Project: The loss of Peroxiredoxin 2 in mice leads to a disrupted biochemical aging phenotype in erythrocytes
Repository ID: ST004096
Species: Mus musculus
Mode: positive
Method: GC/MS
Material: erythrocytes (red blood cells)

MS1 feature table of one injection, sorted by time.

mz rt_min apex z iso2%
193.2 5.63 1.3e5 - -
120.1 5.63 1.1e5 - -
71.3 5.63 1.1e5 - -
266.2 5.63 8.9e4 - -
119.2 5.63 7.7e4 - -
267.2 5.63 7.1e4 - -
243.2 5.63 6.8e4 - -
146.0 5.64 2.2e5 - -
100.1 5.64 1.9e5 - -
76.1 5.64 1.8e5 - -
221.2 5.64 1.2e5 1 -
59.1 5.64 1.1e5 - -
265.6 5.64 8.4e4 - -
134.0 5.64 7.1e4 - -
281.2 5.64 1.6e5 - -
188.0 5.64 8.6e4 - -
150.1 5.64 7.1e4 - -
282.1 5.65 8.5e4 - -
96.1 5.65 1.0e5 - -
117.1 5.65 6.8e4 - -
70.0 5.67 8.6e4 - -
96.1 5.67 1.1e5 - -
204.8 5.68 6.8e4 - -
56.1 5.69 1.3e5 - -
205.9 5.69 9.8e4 - -
99.4 5.70 1.4e5 - -
58.2 5.70 7.3e4 - -
98.2 5.70 6.7e4 - -
72.2 5.70 2.5e5 - -
191.2 5.70 1.1e5 - -
59.1 5.70 8.2e4 - -
86.2 5.71 8.8e4 - -
76.1 5.72 1.1e5 - -
145.2 5.72 8.4e4 - -
148.1 5.73 1.2e5 - -
130.1 5.74 1.6e5 - -
131.3 5.74 9.0e4 - -
174.2 5.75 1.5e5 1 -
130.5 5.75 1.3e5 - -
129.7 5.75 9.5e4 - -
58.2 5.75 7.8e4 - -
116.8 5.75 6.5e4 - -
202.2 5.75 1.1e5 - -
52.2 5.76 6.6e4 - -
99.9 5.76 7.3e4 - -
205.7 5.79 8.2e4 - -
281.2 5.79 1.2e5 - -
59.1 5.79 1.1e5 - -
190.2 5.79 6.7e4 - -
103.0 5.80 1.9e5 - -
189.2 5.80 1.4e5 - -
193.0 5.80 8.9e4 - -
129.2 5.80 7.1e4 - -
270.2 5.80 6.9e4 - -
131.0 5.80 9.9e4 - -
148.1 5.81 1.1e5 - -
175.2 5.82 1.9e5 - -
253.3 5.82 8.1e4 - -
145.3 5.82 6.5e4 - -
206.7 5.83 2.2e5 - -
149.2 5.84 6.8e4 - -
191.1 5.85 1.5e5 - -
221.3 5.85 6.8e4 - -
96.2 5.86 9.8e4 - -
145.8 5.87 8.8e4 - -
208.2 5.87 1.2e5 - -
206.0 5.88 8.1e4 - -
120.1 5.88 7.0e4 - -
133.1 5.89 1.1e5 - -
206.3 5.91 8.0e4 - -
189.0 5.93 7.0e4 - -
204.9 5.94 7.1e4 - -
205.2 5.94 9.8e4 - -
96.1 5.95 8.4e4 - -
208.0 5.95 1.6e5 - -
145.6 5.98 1.3e5 - -
78.2 5.98 1.1e5 - -
190.1 5.98 1.9e5 - -
145.2 5.98 1.1e5 - -
79.1 5.98 8.3e4 - -
52.2 5.98 7.8e4 - -
98.8 5.98 7.5e4 - -
146.2 5.99 3.1e5 - -
74.1 5.99 2.8e5 - -
188.3 5.99 2.3e5 - -
66.0 5.99 1.4e5 - -
131.1 5.99 1.2e5 - -
59.1 5.99 9.3e4 - -
100.1 5.99 9.0e4 - -
132.0 5.99 7.7e4 - -
143.2 5.99 7.3e4 - -
119.2 5.99 7.2e4 - -
172.2 5.99 1.0e5 - -
99.2 5.99 8.9e4 - -
87.1 5.99 7.9e4 - -
173.2 5.99 7.8e4 - -
71.2 5.99 8.8e4 - -
170.1 6.00 7.3e4 - -
130.1 6.00 1.2e5 - -
206.7 6.01 1.9e5 - -
